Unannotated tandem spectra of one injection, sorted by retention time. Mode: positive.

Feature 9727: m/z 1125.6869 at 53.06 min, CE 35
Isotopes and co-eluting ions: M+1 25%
strong (>30%): 1066.604 1067.628
medium (5-30%): 995.662 1106.629 1107.660
weak (<5%): 864.649 899.519 900.606 996.600 1038.660 1039.662 1062.664 1063.829 1096.636 1097.729

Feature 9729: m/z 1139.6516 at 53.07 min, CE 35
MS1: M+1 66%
strong (>30%): 1081.643 1121.590
medium (5-30%): 1081.024
weak (<5%): 914.615 1009.870 1010.570 1053.575 1082.629 1111.673

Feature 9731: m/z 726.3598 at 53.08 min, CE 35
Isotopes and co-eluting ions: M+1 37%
strong (>30%): 609.386
medium (5-30%): 311.202 403.119 529.643 542.244 612.396 613.325 614.625 690.906 707.299 708.190
weak (<5%): 351.377 392.693 454.249 469.234 573.460 611.183 694.619

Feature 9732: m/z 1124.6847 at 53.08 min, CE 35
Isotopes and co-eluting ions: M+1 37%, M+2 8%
strong (>30%): 1065.619 1066.625
medium (5-30%): 994.572 995.648 1105.665 1106.614
weak (<5%): 863.524 864.553 898.434 899.649 948.777 1037.629 1038.702 1061.710 1062.793 1067.759 1095.666 1096.701

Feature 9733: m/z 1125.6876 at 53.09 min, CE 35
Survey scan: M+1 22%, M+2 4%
strong (>30%): 1066.666 1067.601
medium (5-30%): 995.788 996.765 1065.916 1106.618 1107.689
weak (<5%): 864.564 865.518 899.518 995.050 1038.595 1039.635 1062.773 1063.831 1068.418 1096.604 1097.668

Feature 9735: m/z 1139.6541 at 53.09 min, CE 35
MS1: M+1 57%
strong (>30%): 1081.599 1121.622
weak (<5%): 1010.533 1053.585 1082.614 1111.566

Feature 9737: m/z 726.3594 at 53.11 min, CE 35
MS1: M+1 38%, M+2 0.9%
strong (>30%): 609.342
medium (5-30%): 529.437 546.180 596.830 608.136 613.387 614.260 639.514 655.585 673.461 681.158 697.339 707.323
weak (<5%): 325.343 443.312 522.404 528.630 612.173

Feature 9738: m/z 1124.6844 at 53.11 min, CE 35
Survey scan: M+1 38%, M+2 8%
strong (>30%): 1065.689 1066.648
medium (5-30%): 994.575 995.583 1105.690 1106.700
weak (<5%): 863.489 864.580 898.575 899.680 948.604 949.645 1037.702 1038.767 1061.678 1062.730 1095.631 1096.676

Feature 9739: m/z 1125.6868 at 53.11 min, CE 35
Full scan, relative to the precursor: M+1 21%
strong (>30%): 1066.613 1067.635
medium (5-30%): 995.635 996.730 1106.701 1107.687
weak (<5%): 864.703 865.652 899.656 900.670 994.944 1038.696 1039.675 1063.790 1068.513 1096.660 1097.664

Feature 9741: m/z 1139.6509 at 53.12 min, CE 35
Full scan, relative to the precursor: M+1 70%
strong (>30%): 1081.543 1121.575
weak (<5%): 914.450 1010.505 1053.573 1082.596 1111.675

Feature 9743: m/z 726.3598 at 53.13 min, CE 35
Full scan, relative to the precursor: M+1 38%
strong (>30%): 609.222
medium (5-30%): 425.472 445.453 452.983 507.331 553.456 609.872 612.495 613.503 615.916 619.285 628.540 641.418 679.445 686.067 707.594 708.635
weak (<5%): 350.817

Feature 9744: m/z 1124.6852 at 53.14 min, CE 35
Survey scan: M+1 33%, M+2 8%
strong (>30%): 1065.647 1066.631
medium (5-30%): 994.632 995.692 1105.647 1106.646
weak (<5%): 863.483 864.468 899.693 949.687 1037.761 1038.713 1062.819 1067.711 1095.620 1096.672

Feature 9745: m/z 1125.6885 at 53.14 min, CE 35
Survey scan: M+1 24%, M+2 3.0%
strong (>30%): 1066.562 1067.617
medium (5-30%): 995.480 996.603 1106.619 1107.673
weak (<5%): 864.595 865.618 899.601 900.718 949.422 950.558 1038.717 1039.763 1062.594 1063.674 1096.619 1097.667

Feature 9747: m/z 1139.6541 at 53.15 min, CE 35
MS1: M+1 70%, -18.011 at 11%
strong (>30%): 1081.584 1121.676
weak (<5%): 879.472 914.564 1010.677 1053.674 1077.777 1082.657 1111.543 1121.075

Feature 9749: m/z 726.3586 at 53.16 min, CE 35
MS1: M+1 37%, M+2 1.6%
strong (>30%): 609.044
medium (5-30%): 355.383 428.397 458.998 483.519 613.304 625.781 707.490 708.782 717.226
weak (<5%): 277.268 293.229 335.362 456.974 511.356 609.764 614.097 677.260

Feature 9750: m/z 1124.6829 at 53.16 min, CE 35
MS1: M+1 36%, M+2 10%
strong (>30%): 1065.686 1066.660
medium (5-30%): 994.564 995.624 1105.657 1106.622
weak (<5%): 863.562 864.555 898.615 899.598 948.685 949.573 1037.679 1038.676 1061.675 1062.742 1095.571 1096.610

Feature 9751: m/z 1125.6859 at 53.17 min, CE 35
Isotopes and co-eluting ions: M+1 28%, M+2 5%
strong (>30%): 1066.568 1067.623
medium (5-30%): 995.604 996.632 1106.600 1107.651
weak (<5%): 863.771 864.604 865.577 899.631 1038.643 1039.625 1063.646 1068.670 1096.663 1097.682

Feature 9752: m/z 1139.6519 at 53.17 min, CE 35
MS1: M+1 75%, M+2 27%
strong (>30%): 1081.586 1121.614
weak (<5%): 914.594 1010.501 1053.590 1082.485 1111.710

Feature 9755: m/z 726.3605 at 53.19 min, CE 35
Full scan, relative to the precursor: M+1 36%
strong (>30%): 608.563 609.246 613.585
medium (5-30%): 313.942 342.205 417.454 489.517 529.630 555.534 588.540 614.680 657.525 707.532
weak (<5%): 222.030 557.518 564.359 595.951 627.614

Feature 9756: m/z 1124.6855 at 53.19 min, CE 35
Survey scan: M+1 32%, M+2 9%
strong (>30%): 1065.665 1066.644
medium (5-30%): 994.547 995.575 1105.660 1106.654
weak (<5%): 863.543 864.580 898.548 899.629 948.621 1037.605 1038.644 1061.548 1062.686 1067.631 1095.561 1096.745

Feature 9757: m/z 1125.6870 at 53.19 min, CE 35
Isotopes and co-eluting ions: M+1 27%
strong (>30%): 1066.601 1067.637
medium (5-30%): 995.649 1106.616 1107.630
weak (<5%): 864.484 865.528 899.559 900.698 996.627 1038.678 1039.650 1062.794 1063.722 1096.587 1097.770

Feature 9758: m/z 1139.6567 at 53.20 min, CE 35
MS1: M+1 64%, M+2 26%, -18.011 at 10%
strong (>30%): 1081.573 1121.672
weak (<5%): 914.558 1010.676 1053.580 1082.639 1111.664

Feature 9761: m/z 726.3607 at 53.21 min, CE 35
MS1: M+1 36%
strong (>30%): 609.270
medium (5-30%): 429.071 543.512 582.178 596.637 607.380 610.263 614.451 695.457 707.319
weak (<5%): 326.758 443.231 514.260 608.279 613.471 665.422 694.161 698.704

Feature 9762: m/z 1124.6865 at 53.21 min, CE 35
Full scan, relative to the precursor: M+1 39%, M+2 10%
strong (>30%): 1065.667 1066.633
medium (5-30%): 994.584 995.545 1105.632 1106.642
weak (<5%): 863.521 864.554 898.589 899.572 948.574 1037.692 1038.732 1061.677 1062.637 1067.574 1095.666 1096.638

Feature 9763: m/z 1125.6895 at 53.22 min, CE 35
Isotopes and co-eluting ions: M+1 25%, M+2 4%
strong (>30%): 1066.603 1067.637
medium (5-30%): 995.607 996.667 1106.649 1107.649
weak (<5%): 864.580 865.581 881.634 899.603 950.656 994.917 1038.671 1039.774 1062.665 1063.771 1096.648 1097.550

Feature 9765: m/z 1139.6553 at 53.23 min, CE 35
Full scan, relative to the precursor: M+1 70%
strong (>30%): 1081.580 1121.611
weak (<5%): 914.540 1010.548 1053.680 1082.500 1111.758

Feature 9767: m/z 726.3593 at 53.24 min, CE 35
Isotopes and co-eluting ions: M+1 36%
strong (>30%): 609.221
medium (5-30%): 291.766 366.166 613.166 632.495 707.067 707.687 708.887
weak (<5%): 387.674 437.115 449.450 452.743 470.903 569.205 595.528 614.538 622.819 682.704

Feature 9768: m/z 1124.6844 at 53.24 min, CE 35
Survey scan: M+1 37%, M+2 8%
strong (>30%): 1065.689 1066.654
medium (5-30%): 994.604 995.632 1038.623 1095.609 1105.687 1106.630
weak (<5%): 863.528 864.367 881.546 898.542 899.649 949.688 1037.676 1061.677 1062.771 1096.781

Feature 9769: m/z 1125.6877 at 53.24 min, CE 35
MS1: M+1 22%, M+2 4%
strong (>30%): 1066.645 1067.653
medium (5-30%): 995.626 996.656 1106.696 1107.697
weak (<5%): 864.567 865.612 899.637 900.520 949.659 950.675 994.704 1038.703 1039.733 1062.770 1096.715 1097.688

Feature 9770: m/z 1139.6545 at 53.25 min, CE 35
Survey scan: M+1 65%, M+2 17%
strong (>30%): 1081.613 1121.634
weak (<5%): 914.493 1010.540 1053.684 1082.575 1111.611

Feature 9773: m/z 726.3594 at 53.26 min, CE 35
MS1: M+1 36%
strong (>30%): 609.203
medium (5-30%): 251.258 351.227 484.346 530.415 586.311 613.423 626.849 627.602 696.646 706.502 707.430
weak (<5%): 404.916 419.180 438.402 525.868 597.124 611.489

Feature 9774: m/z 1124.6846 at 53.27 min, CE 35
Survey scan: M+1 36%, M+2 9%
strong (>30%): 1065.686 1066.654
medium (5-30%): 994.635 995.740 1105.683 1106.663
weak (<5%): 863.491 864.562 898.550 899.641 948.726 949.582 1037.598 1038.592 1061.719 1062.807 1095.560 1096.701

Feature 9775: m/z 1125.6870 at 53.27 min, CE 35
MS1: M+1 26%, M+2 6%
strong (>30%): 1066.615 1067.635
medium (5-30%): 995.711 1106.658 1107.689
weak (<5%): 864.571 865.566 882.521 899.645 950.739 994.975 996.643 1038.656 1039.616 1062.728 1063.822 1096.634 1097.691

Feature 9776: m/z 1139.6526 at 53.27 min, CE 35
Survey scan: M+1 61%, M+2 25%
strong (>30%): 1081.547 1121.647
weak (<5%): 879.466 914.563 1010.497 1053.686 1082.724 1111.501 1121.046

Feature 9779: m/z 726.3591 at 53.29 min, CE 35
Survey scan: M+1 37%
strong (>30%): 609.305
medium (5-30%): 339.281 427.009 462.793 469.678 549.661 613.451 614.307 681.790 682.462 707.482 708.446
weak (<5%): 305.993 328.021 466.282 509.300 523.578 580.574

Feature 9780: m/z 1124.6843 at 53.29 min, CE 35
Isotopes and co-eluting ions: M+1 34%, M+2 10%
strong (>30%): 1065.630 1066.630
medium (5-30%): 994.556 995.571 1105.651 1106.626
weak (<5%): 863.514 864.465 898.430 949.747 1037.606 1038.777 1061.660 1062.764 1067.573 1095.700 1096.703

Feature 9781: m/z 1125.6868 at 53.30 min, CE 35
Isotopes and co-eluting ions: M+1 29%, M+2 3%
strong (>30%): 1066.822 1067.687
medium (5-30%): 995.779 996.709 1066.065 1106.556 1107.666
weak (<5%): 864.583 865.380 899.755 950.651 995.054 1038.781 1039.748 1063.626 1068.620 1096.629 1097.739

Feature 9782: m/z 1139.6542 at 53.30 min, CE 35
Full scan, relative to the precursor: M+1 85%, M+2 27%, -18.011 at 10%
strong (>30%): 1081.587 1121.582
weak (<5%): 879.299 1010.622 1053.759 1082.521 1111.583

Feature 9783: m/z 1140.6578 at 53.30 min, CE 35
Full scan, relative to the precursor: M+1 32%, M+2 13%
strong (>30%): 1081.581 1082.622 1121.638 1122.631
weak (<5%): 914.540 915.456 1010.476 1011.567 1053.586 1054.588 1083.504 1111.565 1112.637

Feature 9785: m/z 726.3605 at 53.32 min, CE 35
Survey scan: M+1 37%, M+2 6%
strong (>30%): 609.344 613.407
medium (5-30%): 361.356 367.227 378.266 655.576 707.516 708.473
weak (<5%): 426.042 435.154 501.332 514.737 529.557 595.555 599.330 614.096 614.870 698.373

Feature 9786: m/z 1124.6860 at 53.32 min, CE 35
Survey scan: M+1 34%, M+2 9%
strong (>30%): 1065.686 1066.626
medium (5-30%): 994.556 995.668 1105.669 1106.665
weak (<5%): 863.514 864.532 881.618 898.564 899.610 948.662 1037.691 1038.709 1062.739 1067.585 1095.643 1096.622

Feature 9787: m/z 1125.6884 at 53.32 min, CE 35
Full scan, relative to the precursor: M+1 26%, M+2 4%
strong (>30%): 1066.647 1067.649
medium (5-30%): 995.681 1106.683 1107.665
weak (<5%): 864.607 882.306 899.476 994.852 996.643 1038.620 1039.570 1062.692 1063.763 1096.644 1097.749

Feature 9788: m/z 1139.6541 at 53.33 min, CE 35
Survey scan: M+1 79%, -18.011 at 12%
strong (>30%): 1081.598 1121.598
weak (<5%): 914.631 1010.005 1010.781 1053.537 1082.689 1111.780

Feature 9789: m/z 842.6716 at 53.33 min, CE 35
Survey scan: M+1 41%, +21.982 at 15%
strong (>30%): 680.401
medium (5-30%): 662.483 823.573 824.784
weak (<5%): 347.003 513.278 521.356 599.772 701.688 711.464 712.179 738.927 748.922 756.442 777.511 788.658 818.896 827.629

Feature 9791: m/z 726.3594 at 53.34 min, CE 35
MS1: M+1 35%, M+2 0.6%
strong (>30%): 609.172
medium (5-30%): 597.422 613.364 624.419 627.494 642.155 706.820 707.529 708.485
weak (<5%): 413.304 441.372 443.106 513.153 526.017 543.724 614.527 679.009 709.304

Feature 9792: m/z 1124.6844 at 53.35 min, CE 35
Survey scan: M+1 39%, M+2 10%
strong (>30%): 1065.638 1066.644
medium (5-30%): 994.613 995.681 1105.654 1106.616
weak (<5%): 863.518 864.564 898.548 948.675 949.640 1037.673 1038.719 1061.749 1062.796 1095.636 1096.694

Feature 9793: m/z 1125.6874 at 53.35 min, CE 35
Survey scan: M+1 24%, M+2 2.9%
strong (>30%): 1066.590 1067.628
medium (5-30%): 995.614 1106.654 1107.675
weak (<5%): 864.571 899.532 900.715 996.693 1038.691 1039.642 1062.753 1063.846 1096.776 1097.709

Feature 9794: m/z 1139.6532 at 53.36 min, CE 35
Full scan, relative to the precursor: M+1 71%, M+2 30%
strong (>30%): 1081.598 1121.618
weak (<5%): 879.434 914.554 1010.574 1053.707 1077.632 1082.654 1111.714

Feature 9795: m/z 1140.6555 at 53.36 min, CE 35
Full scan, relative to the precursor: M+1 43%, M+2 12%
strong (>30%): 1081.570 1082.615 1121.633 1122.616
weak (<5%): 879.575 914.556 915.545 1010.490 1011.547 1053.630 1054.552 1111.685 1112.641

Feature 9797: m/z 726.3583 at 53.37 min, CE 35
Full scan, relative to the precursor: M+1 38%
strong (>30%): 609.238
medium (5-30%): 335.084 371.406 387.401 388.209 471.432 523.358 553.460 595.487 613.603 614.390 641.176 691.036 694.284 707.499 708.461
weak (<5%): 455.277 543.300

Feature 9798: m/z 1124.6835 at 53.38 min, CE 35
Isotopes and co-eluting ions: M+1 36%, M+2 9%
strong (>30%): 1065.676 1066.636
medium (5-30%): 994.596 995.602 1105.661 1106.644
weak (<5%): 863.541 864.583 881.373 898.560 899.629 949.655 1037.640 1038.700 1061.673 1062.668 1095.661 1096.711

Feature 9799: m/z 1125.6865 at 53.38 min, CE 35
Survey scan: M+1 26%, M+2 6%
strong (>30%): 1066.591 1067.625
medium (5-30%): 995.643 996.649 1106.637 1107.661
weak (<5%): 864.402 865.403 899.582 900.692 950.519 1038.111 1038.812 1039.635 1096.717 1097.669

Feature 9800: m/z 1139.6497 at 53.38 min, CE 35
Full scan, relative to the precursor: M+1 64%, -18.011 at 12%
strong (>30%): 1081.580 1121.678
weak (<5%): 914.611 1010.573 1053.728 1082.531 1111.727 1121.046

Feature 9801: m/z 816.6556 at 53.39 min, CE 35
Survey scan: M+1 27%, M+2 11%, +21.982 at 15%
strong (>30%): 440.119 654.456
medium (5-30%): 438.117 439.435 441.077 442.036 636.476 797.657 798.467
weak (<5%): 345.961 519.350 520.470 533.239 534.484 537.376 538.316 553.669 618.917

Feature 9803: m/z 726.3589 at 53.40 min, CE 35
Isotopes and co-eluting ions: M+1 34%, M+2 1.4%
strong (>30%): 609.171
medium (5-30%): 528.528 597.373 613.523 614.405 690.554 695.434 699.527 708.054
weak (<5%): 243.013 354.381 365.913 372.323 469.333 526.214 609.841 612.347 689.814

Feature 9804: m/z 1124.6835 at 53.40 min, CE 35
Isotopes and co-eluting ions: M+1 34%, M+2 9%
strong (>30%): 1065.624 1066.628
medium (5-30%): 994.583 995.612 1105.670 1106.634
weak (<5%): 767.318 863.570 864.543 898.590 899.606 949.725 1037.664 1038.629 1062.750 1067.624 1095.671 1096.679

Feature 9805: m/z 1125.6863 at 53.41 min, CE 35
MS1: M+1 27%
strong (>30%): 1066.698 1067.648
medium (5-30%): 995.699 996.676 1065.756 1106.649 1107.689
weak (<5%): 864.552 899.505 950.698 995.014 1038.755 1039.705 1062.634 1068.556 1096.658 1097.744 1105.982

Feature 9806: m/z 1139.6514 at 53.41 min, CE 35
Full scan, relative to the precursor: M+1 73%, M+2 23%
strong (>30%): 1081.608 1121.630
weak (<5%): 914.625 1010.570 1053.626 1082.542 1111.683

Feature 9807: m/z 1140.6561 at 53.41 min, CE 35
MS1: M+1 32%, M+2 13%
strong (>30%): 1081.599 1082.597 1121.611 1122.594
weak (<5%): 914.519 1010.550 1011.645 1053.652 1054.744 1083.347 1111.605 1112.614

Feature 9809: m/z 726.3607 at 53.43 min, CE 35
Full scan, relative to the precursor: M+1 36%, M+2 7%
strong (>30%): 609.358
medium (5-30%): 407.364 471.376 553.426 612.332 613.469 695.855 707.641 708.411
weak (<5%): 322.383 444.059 469.552 486.443 488.049 597.501 614.567 622.733 689.720

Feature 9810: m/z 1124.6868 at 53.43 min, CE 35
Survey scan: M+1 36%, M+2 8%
strong (>30%): 1065.634 1066.626
medium (5-30%): 994.500 995.551 1105.658 1106.640
weak (<5%): 863.523 864.495 882.617 898.590 899.720 1037.660 1038.673 1062.810 1067.628 1095.661 1096.660

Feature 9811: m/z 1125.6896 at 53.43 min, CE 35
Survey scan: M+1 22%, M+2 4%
strong (>30%): 1066.631 1067.638
medium (5-30%): 995.646 1106.643 1107.754
weak (<5%): 864.530 865.617 882.469 899.618 900.650 994.913 996.598 1038.036 1038.738 1039.646 1062.886 1096.617 1097.707

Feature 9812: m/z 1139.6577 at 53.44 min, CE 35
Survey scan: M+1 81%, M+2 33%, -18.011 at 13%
strong (>30%): 1081.594 1121.622
weak (<5%): 1010.552 1053.625 1082.492 1111.748

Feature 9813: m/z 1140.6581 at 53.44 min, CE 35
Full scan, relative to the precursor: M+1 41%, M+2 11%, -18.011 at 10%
strong (>30%): 1081.618 1082.610 1121.649 1122.655
weak (<5%): 914.522 915.496 1010.608 1011.522 1053.672 1054.725 1078.882 1111.715 1112.803

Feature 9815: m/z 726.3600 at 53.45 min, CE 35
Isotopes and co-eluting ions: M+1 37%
strong (>30%): 609.381
medium (5-30%): 413.134 438.247 484.138 514.173 588.551 595.500 596.708 613.371 614.531 626.488 627.392 708.557 709.486
weak (<5%): 328.178 445.150 585.405 707.876

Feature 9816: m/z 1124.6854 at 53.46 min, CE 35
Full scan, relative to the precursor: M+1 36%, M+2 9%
strong (>30%): 1065.681 1066.659
medium (5-30%): 994.618 995.669 1038.652 1105.669 1106.663
weak (<5%): 863.546 864.579 898.545 899.634 1037.590 1061.708 1062.756 1067.530 1095.601 1096.718

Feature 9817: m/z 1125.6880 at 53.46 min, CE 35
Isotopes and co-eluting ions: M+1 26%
strong (>30%): 1066.639 1067.676
medium (5-30%): 995.671 996.613 1106.677 1107.707
weak (<5%): 864.595 865.610 882.485 899.581 900.670 950.752 1038.664 1039.690 1062.715 1063.756 1096.689 1097.732

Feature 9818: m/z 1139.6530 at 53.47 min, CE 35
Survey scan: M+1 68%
strong (>30%): 1081.562 1121.615
weak (<5%): 1010.571 1053.589 1082.594 1111.461

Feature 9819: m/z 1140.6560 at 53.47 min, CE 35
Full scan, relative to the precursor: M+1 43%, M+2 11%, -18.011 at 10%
strong (>30%): 1081.662 1082.652 1121.610 1122.610
weak (<5%): 914.607 915.591 1010.498 1011.480 1053.625 1054.757 1111.567 1112.673

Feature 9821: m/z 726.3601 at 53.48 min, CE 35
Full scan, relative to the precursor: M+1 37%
strong (>30%): 609.320 613.257
medium (5-30%): 470.225 597.448 614.378 653.885 674.088 708.074 710.482
weak (<5%): 424.421 428.285 554.485 583.446 626.349

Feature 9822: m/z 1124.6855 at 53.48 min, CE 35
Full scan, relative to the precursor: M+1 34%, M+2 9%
strong (>30%): 1065.648 1066.646
medium (5-30%): 994.604 995.619 1105.666 1106.661
weak (<5%): 863.538 864.500 881.679 898.536 899.629 949.795 1037.592 1038.635 1061.702 1062.822 1095.618 1096.709

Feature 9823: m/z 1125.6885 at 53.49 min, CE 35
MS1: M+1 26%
strong (>30%): 1066.642 1067.634
medium (5-30%): 995.688 1106.644 1107.728
weak (<5%): 864.627 899.659 994.864 996.681 1038.760 1039.708 1062.728 1096.654 1097.742

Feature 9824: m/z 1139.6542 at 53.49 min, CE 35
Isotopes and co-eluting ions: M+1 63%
strong (>30%): 1081.567 1121.650
weak (<5%): 914.679 1010.562 1053.578 1082.694 1111.766

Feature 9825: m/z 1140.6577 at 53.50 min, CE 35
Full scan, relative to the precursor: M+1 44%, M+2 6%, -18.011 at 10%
strong (>30%): 1081.648 1082.634 1122.720
medium (5-30%): 1121.664
weak (<5%): 914.550 1010.529 1011.532 1053.645 1054.655 1111.611 1112.670

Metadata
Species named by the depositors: Brassica oleracea var. capitata
MS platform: LTQ-FT (Thermo Fisher Scientific)
This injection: organism: Brassica oleracea var. capitata; tissue: leaf; cultivar: Teruyoshi
Title: Comparison of leaf metabolites among cabbage varieties
